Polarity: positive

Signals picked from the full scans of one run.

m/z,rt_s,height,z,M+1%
532.371,689,1.9e1,-,-
527.234,689,1.0e1,-,-
114.964,689,6.1e0,-,-
151.961,689,4.1e0,-,-
219.192,689,2.0e0,-,-
137.969,690,7.1e0,-,-
243.884,690,9.8e0,-,-
101.072,690,9.1e0,-,-
460.256,690,4.1e0,-,-
537.310,691,2.7e1,-,-
479.308,691,2.5e1,-,-
153.124,691,4.1e0,-,-
130.969,691,2.3e1,-,-
143.962,691,2.2e1,-,-
110.518,691,7.1e0,-,-
487.260,692,2.9e1,-,-
158.004,692,1.4e1,-,-
469.243,692,1.5e1,-,-
580.282,692,1.2e1,-,-
569.261,692,9.1e0,-,-
140.993,693,1.5e1,-,-
156.998,693,8.9e0,-,-
101.010,693,6.1e0,-,-
114.019,693,5.1e0,-,-
165.996,694,9.1e0,-,-
406.190,694,3.0e0,-,-
102.508,694,3.0e0,-,-
128.953,694,2.7e1,-,-
259.901,694,3.0e0,-,-
111.525,695,2.9e1,-,-
412.226,695,5.1e0,-,-
204.143,696,3.0e0,-,-
241.885,696,1.4e1,-,-
205.154,697,2.0e0,-,-
149.028,697,4.1e0,-,-
487.264,698,3.3e1,-,-
632.182,698,4.1e0,-,-
337.280,698,2.6e1,-,-
143.962,698,2.1e1,-,-
113.018,698,1.5e1,-,-
144.984,698,6.1e0,-,-
102.097,698,4.1e0,-,-
165.995,699,9.1e0,-,-
201.002,699,4.1e0,-,-
306.292,699,3.0e0,-,-
637.217,699,3.0e0,-,-
157.089,699,2.0e0,-,-
128.956,699,3.0e1,-,-
115.968,699,2.3e1,-,-
112.519,699,1.4e1,-,-
102.029,699,5.1e0,-,-
279.237,700,3.7e1,-,-
335.260,700,3.4e1,-,-
182.977,700,2.1e1,-,-
313.904,700,6.1e0,-,-
261.223,701,1.2e1,-,-
126.966,701,7.1e0,-,-
110.955,701,3.0e0,-,-
111.521,701,2.5e1,-,-
140.998,701,2.1e1,-,-
112.965,702,1.0e1,-,-
313.923,702,5.1e0,-,-
489.272,702,1.4e1,-,-
100.011,702,1.3e1,-,-
184.992,703,3.4e1,-,-
145.958,703,1.2e1,-,-
243.887,703,1.0e1,-,-
147.958,703,6.1e0,-,-
153.014,703,3.0e0,-,-
497.344,703,1.0e1,-,-
163.997,703,6.1e0,-,-
140.995,704,2.0e1,-,-
153.977,704,1.0e1,-,-
195.995,704,4.1e0,-,-
144.988,704,8.5e0,-,-
101.075,704,6.1e0,-,-
157.033,704,5.3e0,-,-
117.965,705,1.4e1,-,-
109.527,705,3.0e0,-,-
130.970,705,2.5e1,-,-
537.315,705,1.1e1,-,-
130.015,705,8.1e0,-,-
102.129,706,6.1e0,-,-
101.013,706,6.0e0,-,-
243.893,707,8.1e0,-,-
112.961,707,7.1e0,-,-
149.951,707,5.1e0,-,-
469.134,707,3.0e0,-,-
142.985,708,9.1e0,-,-
169.979,708,9.1e0,-,-
111.983,708,1.1e1,-,-
102.094,708,3.0e0,-,-
115.964,709,1.9e1,-,-
496.341,709,1.3e1,-,-
433.236,709,1.1e1,-,-
101.010,709,6.1e0,-,-
114.973,709,5.1e0,-,-
274.863,709,5.1e0,-,-
166.987,709,3.0e0,-,-
560.189,709,2.0e0,-,-
113.516,709,5.1e0,-,-
113.017,710,2.1e1,-,-
258.888,710,7.1e0,-,-
102.094,710,3.0e0,-,-
114.081,710,3.0e0,-,-
130.968,711,2.0e1,-,-
117.963,711,1.2e1,-,-
110.523,711,5.1e0,-,-
465.938,711,2.0e0,-,-
337.280,711,1.9e1,-,-
129.953,711,4.1e0,-,-
115.971,712,2.5e1,-,-
128.954,712,1.8e1,-,-
101.509,713,1.1e1,-,-
598.319,713,3.0e0,-,-
109.029,713,3.0e0,-,-
141.000,713,1.8e1,-,-
371.283,713,7.1e0,-,-
241.891,714,2.1e1,-,-
112.517,714,1.7e1,-,-
145.954,714,1.4e1,-,-
114.981,714,5.6e0,-,-
102.512,714,3.0e0,-,-
423.340,715,1.5e1,-,-
467.371,715,1.2e1,-,-
425.379,715,5.1e0,-,-
113.513,715,3.0e0,-,-
577.408,715,2.0e0,-,-
184.989,716,3.6e1,-,-
101.010,716,7.1e0,-,-
131.535,716,3.0e0,-,-
440.363,716,3.5e1,-,-
241.886,716,1.9e1,-,-
101.074,717,1.3e1,-,-
337.283,717,9.8e0,-,-
352.301,717,7.7e0,-,-
139.993,717,3.8e1,-,-
367.335,717,9.1e0,-,-
533.358,717,6.0e0,-,-
258.895,717,5.5e0,-,-
160.986,717,5.1e0,-,-
130.008,717,4.5e0,-,-
103.969,717,3.0e0,-,-
410.350,718,2.7e1,-,-
158.006,718,1.1e1,-,-
138.974,718,9.1e0,-,-
380.336,718,3.5e1,-,-
159.974,718,9.1e0,-,-
103.959,719,3.0e0,-,-
503.358,719,3.0e0,-,-
445.318,719,2.4e1,-,-
291.261,719,1.4e1,-,-
156.987,719,1.2e1,-,-
100.012,720,1.0e1,-,-
185.998,720,6.1e0,-,-
110.020,720,3.7e1,-,-
454.284,720,3.0e1,-,-
115.969,720,2.2e1,-,-
154.991,720,1.7e1,-,-
130.969,720,1.6e1,-,-
102.508,720,6.1e0,-,-
102.016,720,5.5e0,-,-
102.093,720,5.1e0,-,-
122.962,720,4.1e0,-,-
529.429,720,4.1e0,-,-
147.959,721,6.1e0,-,-
102.125,721,3.0e0,-,-
128.955,721,2.7e1,-,-
313.242,721,1.5e1,-,-
112.958,721,1.0e1,-,-
102.129,721,7.1e0,-,-
366.321,722,2.6e1,-,-
379.309,722,2.4e1,-,-
111.985,722,1.2e1,-,-
410.807,722,3.0e0,-,-
186.964,722,3.1e1,-,-
277.190,722,1.5e1,-,-
158.007,722,1.2e1,-,-
223.998,722,1.1e1,-,-
101.509,722,8.1e0,-,-
130.012,722,7.3e0,-,-
393.314,722,7.1e0,-,-
127.965,722,4.1e0,-,-
165.985,724,1.3e1,-,-
425.361,724,4.1e0,-,-
110.522,724,4.1e0,-,-
112.519,725,1.9e1,-,-
101.012,725,5.9e0,-,-
113.966,725,3.3e1,-,-
213.884,725,5.1e0,-,-
153.960,725,4.6e0,-,-
140.995,726,1.7e1,-,-
394.350,726,7.1e0,-,-
454.307,727,2.8e1,-,-
243.891,727,1.2e1,-,-
108.968,727,5.3e0,-,-
503.369,727,5.1e0,-,-
145.957,727,1.3e1,-,-
125.971,727,1.0e1,-,-
102.036,727,5.1e0,-,-
